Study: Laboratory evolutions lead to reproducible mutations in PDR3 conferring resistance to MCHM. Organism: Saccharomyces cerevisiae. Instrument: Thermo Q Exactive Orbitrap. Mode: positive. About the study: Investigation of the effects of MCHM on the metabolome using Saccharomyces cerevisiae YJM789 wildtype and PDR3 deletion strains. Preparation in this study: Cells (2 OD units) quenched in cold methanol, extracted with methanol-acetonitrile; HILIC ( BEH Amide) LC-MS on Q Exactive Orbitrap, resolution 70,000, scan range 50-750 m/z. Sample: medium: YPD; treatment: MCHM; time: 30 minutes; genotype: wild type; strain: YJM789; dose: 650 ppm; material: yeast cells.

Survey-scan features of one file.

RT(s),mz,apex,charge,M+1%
98,295.129,9.4e5,-,-
98,132.066,7.3e5,-,-
98,337.056,6.2e5,-,-
98,336.072,5.4e5,-,-
98,235.046,4.0e5,-,-
98,368.016,3.4e5,-,-
98,165.114,2.8e5,-,-
98,100.076,2.8e5,-,-
98,294.145,2.6e5,-,-
98,130.534,2.4e5,-,-
98,327.121,2.2e5,-,-
98,109.023,2.0e5,-,-
98,184.986,1.7e5,-,-
98,413.193,1.4e5,-,-
98,339.120,1.3e5,-,-
99,346.055,3.2e6,1,10
99,237.087,1.9e6,-,-
99,207.080,1.3e6,-,-
99,227.139,1.1e6,-,-
99,318.203,9.1e5,-,-
99,384.011,9.0e5,-,-
99,134.081,7.6e5,-,-
99,345.214,7.0e5,-,-
99,344.182,6.2e5,-,-
99,311.148,5.8e5,-,-
99,299.101,5.5e5,-,-
99,257.150,5.4e5,-,-
99,323.041,4.0e5,-,-
99,415.256,3.9e5,-,-
99,201.124,3.4e5,-,-
99,357.025,1.8e5,-,-
99,102.034,1.8e5,-,-
99,391.284,1.7e5,-,-
99,401.157,1.2e5,-,-
99,123.081,1.1e5,-,-
99,346.197,3.0e6,1,14
99,217.119,2.9e6,-,-
99,304.177,2.5e6,-,-
99,253.118,2.4e6,-,-
99,357.213,1.3e6,-,-
